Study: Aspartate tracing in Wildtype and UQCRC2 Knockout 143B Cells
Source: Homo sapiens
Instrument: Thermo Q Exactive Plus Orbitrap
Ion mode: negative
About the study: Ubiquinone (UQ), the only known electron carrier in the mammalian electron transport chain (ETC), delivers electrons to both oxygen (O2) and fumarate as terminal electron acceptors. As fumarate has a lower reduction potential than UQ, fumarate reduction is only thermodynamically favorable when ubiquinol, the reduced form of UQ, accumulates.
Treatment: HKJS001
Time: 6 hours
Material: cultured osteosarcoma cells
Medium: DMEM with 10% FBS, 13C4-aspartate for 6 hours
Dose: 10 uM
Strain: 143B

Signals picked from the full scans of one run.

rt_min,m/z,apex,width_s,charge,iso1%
5.83,128.020,2.9e4,7,-,-
5.83,177.091,2.9e4,10,-,-
5.83,150.055,2.5e4,9,-,-
5.83,184.061,2.4e4,10,-,-
5.83,565.195,3.5e4,14,1,33
5.85,141.091,2.3e5,139,-,-
5.85,128.037,2.1e5,12,-,-
5.85,273.076,1.1e5,23,1,6
5.85,128.040,1.0e5,12,-,-
5.85,157.128,7.3e4,23,-,-
5.85,119.034,3.4e4,36,-,-
5.85,179.070,2.7e4,12,-,-
5.88,130.094,1.5e5,13,-,-
5.88,354.106,1.1e5,14,-,-
5.88,128.030,7.4e4,6,-,-
5.88,174.039,5.6e4,17,-,-
5.88,150.038,4.2e4,17,-,-
5.88,201.149,2.8e4,17,-,-
5.90,130.050,1.1e5,19,-,-
5.90,125.899,4.8e4,10,-,-
5.90,155.009,4.3e4,14,-,-
5.90,150.066,4.3e4,13,-,-
5.90,235.953,3.7e4,18,-,-
5.90,195.138,3.5e4,28,-,-
5.90,122.035,3.1e4,6,-,-
5.90,156.110,2.5e4,22,-,-
5.90,376.088,2.3e4,14,1,17
5.93,101.023,2.4e5,108,-,-
5.93,116.049,8.3e4,17,-,-
5.93,120.055,8.2e4,19,-,-
5.93,121.051,6.1e4,17,-,-
5.93,244.093,4.1e4,20,-,-
5.93,142.065,3.5e4,16,-,-
5.93,165.054,3.5e4,41,-,-
5.93,99.080,3.4e4,13,-,-
5.93,183.065,2.5e4,13,-,-
5.93,414.170,1.4e5,17,-,-
5.95,233.021,6.5e4,10,-,-
5.95,185.056,2.6e4,12,-,-
5.95,201.076,2.6e4,6,-,-
5.95,195.102,2.3e4,14,-,-
5.96,288.060,4.1e4,13,-,-
5.98,98.023,2.0e5,158,-,-
5.98,241.038,4.2e4,13,-,-
5.98,429.154,3.8e4,10,1,30
5.98,265.056,3.7e4,13,-,-
5.98,127.050,3.0e4,13,-,-
5.98,105.018,2.8e4,41,-,-
5.98,93.000,2.7e4,19,-,-
6.00,87.044,1.9e5,68,-,-
6.00,108.020,4.5e4,9,-,-
6.00,145.060,3.0e4,7,-,-
6.00,415.173,3.0e4,19,-,-
6.00,105.054,2.8e4,10,-,-
6.00,272.049,2.5e4,11,-,-
6.00,319.076,2.3e4,10,-,-
6.00,169.133,2.3e4,20,-,-
6.00,392.126,5.8e4,13,-,-
6.00,359.131,2.4e4,13,-,-
6.02,225.064,1.8e5,16,-,-
6.02,137.023,3.7e4,91,-,-
6.02,152.070,3.4e4,41,-,-
6.02,199.071,3.4e4,10,-,-
6.02,186.084,2.5e4,38,-,-
6.02,414.107,2.3e4,13,1,19
6.05,116.034,2.0e5,7,-,-
6.05,125.899,5.8e4,9,-,-
6.07,137.939,3.1e4,19,-,-
6.07,144.073,2.8e4,38,-,-
6.07,79.956,2.4e4,16,-,-
6.10,104.034,7.2e4,19,-,-
6.10,126.018,6.2e4,16,-,-
6.10,173.056,4.5e4,19,-,-
6.10,162.958,4.0e4,12,-,-
6.10,139.039,3.0e4,19,-,-
6.10,70.028,2.9e4,12,-,-
6.10,157.186,2.7e4,32,-,-
6.12,231.023,1.2e5,17,-,-
6.12,114.934,4.3e4,7,-,-
6.12,82.040,4.0e4,7,-,-
6.12,208.019,3.3e4,7,-,-
6.12,156.138,3.1e4,60,-,-
6.12,133.086,2.8e4,42,-,-
6.12,179.055,2.4e4,10,-,-
6.15,256.093,1.8e5,16,1,13
6.15,168.026,9.1e4,15,-,-
6.15,84.044,7.5e4,17,-,-
6.15,157.115,7.1e4,15,-,-
6.15,357.133,6.3e4,13,-,-
6.15,144.029,3.8e4,17,-,-
6.15,88.002,3.3e4,9,-,-
6.15,195.102,2.4e4,9,-,-
6.15,179.070,2.3e4,25,-,-
6.15,315.081,7.1e4,12,-,-
6.17,218.103,7.4e4,6,-,-
6.17,132.866,4.9e4,55,-,-
6.17,108.020,4.3e4,10,-,-
6.17,180.957,4.0e4,38,-,-
6.17,335.089,3.2e4,16,1,13
6.17,99.924,3.1e4,17,-,-
6.17,120.044,3.0e4,17,-,-
6.17,147.066,3.0e4,6,-,-
6.17,183.065,2.3e4,22,-,-
6.19,203.066,6.3e4,17,-,-
6.19,320.010,2.9e4,15,-,-
6.19,99.080,2.5e4,15,-,-
6.19,149.055,2.4e4,12,-,-
6.19,72.008,2.3e4,7,-,-
6.22,157.129,7.2e4,16,-,-
6.22,114.935,4.1e4,9,-,-
6.22,94.992,3.0e4,12,-,-
6.22,166.086,2.3e4,17,-,-
6.24,108.044,4.3e4,168,-,-
6.24,168.910,3.1e4,28,-,-
6.24,127.896,2.7e4,29,-,-
6.24,91.930,2.4e4,9,-,-
6.27,137.034,9.6e4,25,-,-
6.27,126.904,8.8e4,23,-,-
6.27,268.071,3.9e4,20,-,-
6.27,274.104,3.5e4,15,-,-
6.27,286.013,3.2e4,40,-,-
6.27,134.959,2.5e4,33,-,-
6.27,201.149,2.3e4,19,-,-
6.29,238.869,5.1e4,52,-,-
6.29,189.039,4.4e4,17,-,-
6.29,140.964,3.7e4,49,-,-
6.29,167.053,2.4e4,7,-,-
6.29,215.066,2.3e4,15,-,-
6.32,167.034,8.5e4,17,-,-
6.32,355.097,6.2e4,44,-,-
6.32,105.934,5.5e4,186,-,-
6.32,125.898,4.5e4,7,-,-
6.32,259.129,4.3e4,29,-,-
6.32,170.081,4.2e4,94,-,-
6.32,119.034,3.7e4,39,-,-
6.32,239.871,3.1e4,35,-,-
6.32,175.061,3.1e4,6,-,-
6.32,191.107,2.9e4,22,-,-
6.32,272.018,2.9e4,42,-,-
6.32,156.110,2.8e4,6,-,-
6.32,157.058,2.3e4,35,-,-
6.34,146.081,7.1e4,15,-,-
6.34,157.128,7.0e4,17,-,-
6.34,124.990,5.4e4,17,-,-
6.34,237.870,4.9e4,54,-,-
6.34,114.934,4.0e4,7,-,-
6.34,157.113,3.6e4,28,-,-
6.34,144.073,3.1e4,52,-,-
6.36,139.006,7.3e4,17,-,-
6.36,111.007,4.0e4,177,-,-
6.36,152.070,3.2e4,94,-,-
6.36,142.094,2.7e4,13,-,-
6.36,127.013,2.7e4,19,-,-
6.36,163.075,2.7e4,6,-,-
6.39,240.870,6.5e4,45,-,-
6.39,189.076,4.0e4,32,-,-
6.39,185.092,2.9e4,15,-,-
6.39,153.054,2.7e4,48,-,-
6.39,208.097,2.6e4,6,-,-
6.39,138.055,2.4e4,6,-,-
6.41,91.021,2.5e5,25,-,-
6.41,132.055,2.4e5,10,-,-
6.41,83.024,2.2e5,9,-,-
6.41,145.051,2.1e5,6,-,-
6.41,91.029,1.3e5,6,-,-
6.41,243.062,1.3e5,15,1,15
6.41,134.035,1.2e5,6,-,-
6.41,130.040,1.0e5,6,-,-
6.41,148.050,1.0e5,6,-,-
6.41,121.051,1.0e5,7,-,-
6.41,120.055,9.6e4,10,-,-
6.41,163.061,9.4e4,10,-,-
6.41,92.024,9.0e4,15,-,-
6.41,136.050,8.8e4,6,-,-
6.41,118.040,8.6e4,6,-,-
6.41,150.066,8.2e4,15,-,-
6.41,133.051,8.0e4,6,-,-
6.41,157.115,7.7e4,22,-,-
6.41,175.061,7.4e4,4,-,-
6.41,162.066,7.1e4,7,-,-
6.41,147.066,7.0e4,4,-,-
6.41,105.044,6.8e4,7,-,-
6.41,377.142,6.7e4,48,-,-
6.41,186.077,5.8e4,6,-,-
6.41,124.050,5.8e4,7,-,-
6.41,82.040,5.7e4,15,-,-
6.41,144.055,5.6e4,6,-,-
6.41,107.024,5.6e4,6,-,-
6.41,146.071,4.6e4,6,-,-
6.41,125.034,4.5e4,6,-,-
6.41,195.905,4.4e4,96,-,-
6.41,234.872,4.3e4,64,-,-
6.41,125.899,4.2e4,6,-,-
6.41,162.959,4.1e4,22,-,-
6.41,153.029,3.5e4,16,-,-
6.41,166.060,3.0e4,36,-,-
6.41,93.030,3.0e4,12,-,-
6.41,184.061,3.0e4,10,-,-
6.41,126.018,2.9e4,7,-,-
6.41,228.088,2.7e4,4,-,-
